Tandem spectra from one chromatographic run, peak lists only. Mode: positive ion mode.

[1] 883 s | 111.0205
|ProductMz|INTENSITY (%)|
|---:|---:|
|70.066|5|
|77.999|6|
|79.000|35|
|87.004|3|
|88.005|100|
|97.010|10|
|105.122|3|

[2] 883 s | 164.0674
|ProductMz|INTENSITY (%)|
|---:|---:|
|57.964|2|
|73.956|2|
|78.985|2|
|82.014|54|
|100.025|100|
|113.964|2|
|118.035|26|
|123.041|22|
|140.973|5|
|141.051|11|
|146.063|12|

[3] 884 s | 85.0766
|ProductMz|INTENSITY (%)|
|---:|---:|
|58.066|10|
|59.005|4|
|68.050|9|
|85.077|100|

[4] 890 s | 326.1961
|ProductMz|INTENSITY (%)|
|---:|---:|
|107.077|1|
|116.972|4|
|121.014|8|
|137.008|20|
|153.003|43|
|154.132|1|
|155.019|11|
|162.041|3|
|171.014|71|
|178.035|3|
|194.030|5|
|203.092|2|
|215.889|2|
|219.087|22|
|220.868|2|
|221.102|21|
|223.819|1|
|233.900|10|
|237.097|64|
|238.879|3|
|243.884|5|
|244.118|3|
|260.113|6|
|261.895|17|
|284.911|2|
|285.170|15|
|303.180|100|
|326.195|4|

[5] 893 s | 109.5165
|ProductMz|INTENSITY (%)|
|---:|---:|
|68.994|4|
|69.045|2|
|72.938|4|
|77.999|100|
|79.000|12|
|87.005|58|
|88.005|30|
|90.009|2|
|90.948|2|
|96.010|2|
|97.010|2|

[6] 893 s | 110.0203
|ProductMz|INTENSITY (%)|
|---:|---:|
|50.917|2|
|68.994|7|
|77.999|100|
|82.997|2|
|87.005|49|

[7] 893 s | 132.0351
|ProductMz|INTENSITY (%)|
|---:|---:|
|79.000|20|
|79.997|16|
|87.108|2|
|88.005|100|
|89.002|63|
|97.010|12|
|98.008|9|
|100.014|6|
|111.020|9|
|112.018|5|
|115.964|20|
|117.960|8|

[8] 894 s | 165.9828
|ProductMz|INTENSITY (%)|
|---:|---:|
|83.930|3|
|84.012|9|
|102.022|15|
|115.964|5|
|116.972|4|
|120.033|4|
|120.081|2|
|124.957|6|
|125.038|3|
|126.879|2|
|139.987|2|
|142.967|100|
|151.076|6|
|165.983|19|

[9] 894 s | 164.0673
|ProductMz|INTENSITY (%)|
|---:|---:|
|53.009|1|
|58.999|2|
|82.014|51|
|100.025|100|
|113.964|9|
|118.035|26|
|123.041|23|
|131.974|5|
|140.972|5|
|141.051|9|
|146.063|9|

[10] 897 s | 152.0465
|ProductMz|INTENSITY (%)|
|---:|---:|
|69.994|4|
|79.000|22|
|79.018|3|
|88.005|100|
|91.009|4|
|97.010|13|
|100.011|1|
|100.014|9|
|111.021|66|
|115.964|13|
|116.972|3|
|133.975|9|
|138.980|11|
|139.988|1|

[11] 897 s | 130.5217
|ProductMz|INTENSITY (%)|
|---:|---:|
|58.983|8|
|76.002|24|
|77.999|24|
|81.928|8|
|85.007|100|
|87.004|38|
|97.015|25|
|108.023|68|
|113.071|10|
|113.964|10|
|126.972|72|
|128.951|11|

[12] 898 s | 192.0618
|ProductMz|INTENSITY (%)|
|---:|---:|
|68.983|3|
|71.061|3|
|72.045|12|
|75.005|2|
|78.985|4|
|82.014|7|
|86.993|4|
|96.996|20|
|100.025|9|
|109.979|3|
|110.009|34|
|118.984|3|
|120.011|2|
|123.965|9|
|127.989|3|
|128.019|100|
|141.959|2|
|146.030|7|
|146.981|3|
|150.022|7|
|151.035|20|
|168.998|5|
|169.035|8|
|169.046|2|

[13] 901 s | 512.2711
|ProductMz|INTENSITY (%)|
|---:|---:|
|110.008|6|
|143.852|6|
|165.963|7|
|166.946|12|
|194.941|98|
|210.263|7|
|212.951|35|
|215.982|11|
|215.995|11|
|217.957|100|
|234.001|9|
|235.967|13|
|258.983|10|
|279.831|6|
|298.125|8|
|311.932|6|
|354.982|7|
|415.193|11|
|471.130|14|

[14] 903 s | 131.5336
|ProductMz|INTENSITY (%)|
|---:|---:|
|79.000|25|
|88.005|100|
|97.010|8|
|111.021|5|
|115.964|19|
|116.972|3|

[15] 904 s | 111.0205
|ProductMz|INTENSITY (%)|
|---:|---:|
|57.979|3|
|70.066|7|
|77.999|4|
|79.000|43|
|82.893|3|
|87.004|4|
|88.005|100|
|97.010|14|

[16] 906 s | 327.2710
|ProductMz|INTENSITY (%)|
|---:|---:|
|77.006|63|
|81.070|6|
|83.086|4|
|95.016|100|
|97.101|4|
|109.032|5|
|109.102|3|
|118.032|19|
|131.052|3|
|217.909|5|
|217.922|3|
|249.258|3|
|256.903|3|
|262.895|3|
|281.228|3|
|307.245|4|
|309.260|9|
|327.271|79|

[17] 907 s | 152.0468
|ProductMz|INTENSITY (%)|
|---:|---:|
|69.994|5|
|79.000|25|
|88.005|100|
|91.009|3|
|97.010|13|
|100.011|1|
|100.014|8|
|111.021|66|
|115.964|14|
|116.972|2|
|133.975|9|
|138.980|9|
|139.988|1|

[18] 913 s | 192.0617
|ProductMz|INTENSITY (%)|
|---:|---:|
|63.925|2|
|68.983|5|
|71.061|3|
|72.045|15|
|78.985|7|
|82.014|7|
|86.993|4|
|94.016|2|
|96.996|18|
|100.025|7|
|101.024|2|
|110.009|37|
|118.035|3|
|118.984|3|
|120.011|3|
|123.965|9|
|123.969|2|
|128.019|100|
|141.959|3|
|146.030|11|
|146.063|2|
|146.980|3|
|150.022|8|
|151.035|20|
|168.998|5|
|169.035|4|
|169.053|3|

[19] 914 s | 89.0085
|ProductMz|INTENSITY (%)|
|---:|---:|
|60.045|90|
|61.048|100|
|72.045|21|
|72.081|14|

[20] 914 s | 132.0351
|ProductMz|INTENSITY (%)|
|---:|---:|
|52.066|2|
|74.090|2|
|79.000|16|
|79.997|11|
|88.005|100|
|89.002|52|
|91.009|3|
|97.010|9|
|98.008|6|
|100.014|5|
|111.021|6|
|111.897|2|
|112.018|6|
|115.964|15|
|116.972|3|
|117.960|9|
|118.967|2|
|125.023|2|

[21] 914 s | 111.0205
|ProductMz|INTENSITY (%)|
|---:|---:|
|60.969|5|
|70.066|5|
|79.000|35|
|87.005|7|
|88.005|100|
|97.010|7|

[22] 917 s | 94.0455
|ProductMz|INTENSITY (%)|
|---:|---:|
|62.024|57|
|64.921|2|
|71.030|100|
|82.014|5|

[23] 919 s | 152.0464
|ProductMz|INTENSITY (%)|
|---:|---:|
|69.994|5|
|79.000|24|
|88.005|100|
|91.009|4|
|97.010|12|
|98.962|1|
|100.011|1|
|100.014|9|
|111.021|71|
|115.964|14|
|116.972|3|
|133.975|9|
|138.980|9|
|139.988|2|

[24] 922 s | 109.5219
|ProductMz|INTENSITY (%)|
|---:|---:|
|50.896|1|
|65.993|2|
|68.994|3|
|72.938|2|
|77.002|4|
|77.999|100|
|86.007|2|
|87.005|79|
|89.009|1|
|96.010|1|
|106.103|1|

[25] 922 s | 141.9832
|ProductMz|INTENSITY (%)|
|---:|---:|
|59.931|10|
|100.957|13|
|118.968|100|
|141.983|22|

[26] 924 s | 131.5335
|ProductMz|INTENSITY (%)|
|---:|---:|
|69.994|4|
|78.999|26|
|88.005|100|
|93.043|3|
|97.010|12|
|100.014|3|
|111.021|8|
|115.964|19|
|116.972|4|

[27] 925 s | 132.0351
|ProductMz|INTENSITY (%)|
|---:|---:|
|69.994|3|
|79.000|21|
|79.997|17|
|80.090|3|
|88.005|100|
|89.002|85|
|97.010|11|
|98.008|9|
|100.014|9|
|111.021|4|
|112.018|9|
|115.964|15|
|116.972|5|
|117.960|10|
|118.968|4|
|130.010|3|

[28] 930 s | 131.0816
|ProductMz|INTENSITY (%)|
|---:|---:|
|79.000|19|
|88.005|100|
|97.010|13|
|111.020|12|
|115.964|14|
|116.972|3|
|126.973|2|

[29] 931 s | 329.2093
|ProductMz|INTENSITY (%)|
|---:|---:|
|61.964|2|
|61.969|3|
|77.006|3|
|95.016|6|
|97.013|5|
|129.018|33|
|139.002|11|
|157.013|14|
|171.080|3|
|185.081|11|
|187.112|96|
|196.876|3|
|199.112|4|
|213.127|4|
|217.035|4|
|217.872|3|
|217.885|5|
|227.143|6|
|231.115|3|
|269.190|14|
|270.989|3|
|306.045|2|
|326.020|3|
|329.209|100|

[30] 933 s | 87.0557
|ProductMz|INTENSITY (%)|
|---:|---:|
|53.039|2|
|59.061|4|
|60.045|2|
|64.030|2|
|70.066|100|
|81.973|2|
|87.056|20|

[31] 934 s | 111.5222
|ProductMz|INTENSITY (%)|
|---:|---:|
|70.066|18|
|79.000|31|
|79.997|22|
|88.005|100|
|89.002|65|
|94.102|3|
|97.010|15|
|98.008|8|
|100.011|8|

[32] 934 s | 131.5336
|ProductMz|INTENSITY (%)|
|---:|---:|
|69.994|3|
|79.000|23|
|80.051|2|
|88.005|100|
|97.010|6|
|98.059|2|
|104.860|2|
|111.020|3|
|115.964|14|
|116.972|3|
|123.124|2|
|128.014|2|

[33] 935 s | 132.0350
|ProductMz|INTENSITY (%)|
|---:|---:|
|79.000|13|
|79.997|12|
|88.005|100|
|89.002|56|
|97.010|13|
|98.008|5|
|100.014|5|
|111.020|10|
|112.018|6|
|113.848|2|
|115.964|16|
|116.972|5|
|117.960|10|
|118.968|3|

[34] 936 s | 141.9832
|ProductMz|INTENSITY (%)|
|---:|---:|
|54.897|3|
|59.061|3|
|59.931|14|
|76.042|3|
|100.087|6|
|100.957|11|
|116.065|3|
|118.968|100|
|141.983|19|

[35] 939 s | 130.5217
|ProductMz|INTENSITY (%)|
|---:|---:|
|67.935|16|
|72.081|32|
|76.002|23|
|77.999|32|
|82.053|14|
|85.007|100|
|87.005|52|
|97.016|11|
|108.023|90|
|110.020|17|
|113.964|18|
|126.972|64|

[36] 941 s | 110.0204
|ProductMz|INTENSITY (%)|
|---:|---:|
|68.994|3|
|72.938|2|
|73.091|1|
|77.999|100|
|87.005|70|
|90.949|1|

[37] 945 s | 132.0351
|ProductMz|INTENSITY (%)|
|---:|---:|
|69.994|3|
|79.000|19|
|79.997|15|
|88.005|100|
|89.003|77|
|91.009|4|
|97.010|10|
|98.008|12|
|100.014|6|
|111.021|11|
|112.018|9|
|115.964|15|
|116.972|7|
|117.960|7|

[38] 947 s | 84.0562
|ProductMz|INTENSITY (%)|
|---:|---:|
|50.932|3|
|56.050|100|
|57.054|52|
|58.963|4|
|84.056|75|

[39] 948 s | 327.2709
|ProductMz|INTENSITY (%)|
|---:|---:|
|51.938|3|
|57.070|4|
|69.070|3|
|69.927|3|
|71.086|4|
|77.006|62|
|81.070|6|
|83.086|3|
|95.016|100|
|95.086|3|
|97.101|3|
|109.939|2|
|110.110|3|
|118.032|17|
|217.264|3|
|226.198|3|
|249.257|5|
|309.261|6|
|327.271|100|

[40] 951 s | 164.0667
|ProductMz|INTENSITY (%)|
|---:|---:|
|62.071|5|
|82.014|52|
|100.025|100|
|112.010|6|
|113.964|10|
|118.035|26|
|123.040|30|
|123.067|7|
|136.062|6|
|141.051|8|
|146.063|26|

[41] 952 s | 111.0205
|ProductMz|INTENSITY (%)|
|---:|---:|
|53.012|4|
|68.052|4|
|70.066|10|
|77.999|5|
|79.000|37|
|88.005|100|
|97.010|6|

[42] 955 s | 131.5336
|ProductMz|INTENSITY (%)|
|---:|---:|
|55.901|3|
|71.885|3|
|75.926|3|
|79.000|34|
|88.005|100|
|97.010|10|
|107.959|3|
|111.021|7|
|112.885|3|
|115.964|16|
|116.101|4|
|116.972|3|
|118.981|3|
|127.942|4|

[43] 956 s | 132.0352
|ProductMz|INTENSITY (%)|
|---:|---:|
|70.992|3|
|79.000|21|
|79.997|11|
|82.053|3|
|88.005|100|
|89.002|72|
|91.009|2|
|97.010|14|
|98.008|12|
|100.014|6|
|111.021|7|
|112.018|10|
|115.964|16|
|116.972|2|
|117.960|6|

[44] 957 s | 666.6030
|ProductMz|INTENSITY (%)|
|---:|---:|
|68.001|2|
|76.069|2|
|79.017|2|
|80.996|2|
|113.889|2|
|121.014|3|
|125.051|2|
|137.009|16|
|148.833|3|
|153.004|37|
|155.019|20|
|171.014|100|
|194.030|7|
|198.179|2|
|223.846|3|
|299.985|3|
|389.290|4|
|391.306|32|
|407.300|3|
|584.961|3|
|593.502|2|
|625.580|2|
|643.587|34|

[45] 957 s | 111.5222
|ProductMz|INTENSITY (%)|
|---:|---:|
|59.015|3|
|70.066|25|
|71.061|2|
|79.000|18|
|79.997|14|
|88.005|100|
|89.003|57|
|91.006|3|
|97.010|6|
|98.008|6|
|100.011|3|

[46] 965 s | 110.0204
|ProductMz|INTENSITY (%)|
|---:|---:|
|65.913|1|
|69.045|2|
|72.938|4|
|77.999|100|
|87.005|69|
|96.010|1|
|97.049|1|
|100.134|1|

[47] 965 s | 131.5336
|ProductMz|INTENSITY (%)|
|---:|---:|
|79.000|29|
|88.005|100|
|97.010|10|
|110.885|3|
|111.020|9|
|112.033|3|
|115.964|18|

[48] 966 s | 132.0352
|ProductMz|INTENSITY (%)|
|---:|---:|
|73.967|3|
|79.000|21|
|79.997|19|
|88.005|100|
|89.002|75|
|97.010|13|
|98.008|9|
|100.014|5|
|111.020|10|
|112.018|7|
|115.960|3|
|115.964|16|
|116.972|6|
|117.960|8|

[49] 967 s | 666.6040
|ProductMz|INTENSITY (%)|
|---:|---:|
|121.014|3|
|137.009|14|
|139.024|1|
|153.003|41|
|155.019|24|
|162.040|1|
|171.014|100|
|178.035|4|
|184.073|1|
|194.030|7|
|373.295|1|
|389.290|2|
|391.306|27|
|407.301|2|
|414.323|4|
|607.257|1|
|625.580|2|
|643.587|25|
|643.648|1|

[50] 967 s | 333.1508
|ProductMz|INTENSITY (%)|
|---:|---:|
|72.938|1|
|128.963|1|
|165.971|1|
|201.036|1|
|213.036|1|
|215.051|1|
|223.041|2|
|227.052|1|
|229.052|1|
|229.067|1|
|237.057|2|
|241.052|3|
|243.067|1|
|255.067|1|
|263.073|1|
|264.081|1|
|265.089|1|
|275.073|2|
|277.088|1|
|278.097|2|
|279.086|1|
|279.102|1|
|281.099|3|
|283.114|2|
|327.104|1|
|329.120|8|
|331.135|16|
|333.151|100|

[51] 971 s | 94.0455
|ProductMz|INTENSITY (%)|
|---:|---:|
|62.024|46|
|71.030|100|
|94.046|6|

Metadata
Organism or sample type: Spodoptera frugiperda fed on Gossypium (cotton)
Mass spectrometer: Q Exactive
Preparation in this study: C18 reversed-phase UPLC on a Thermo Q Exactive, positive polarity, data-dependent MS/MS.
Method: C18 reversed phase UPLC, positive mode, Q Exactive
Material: larval midgut content
Dataset: Massive Cotton pos gutcontent faeces
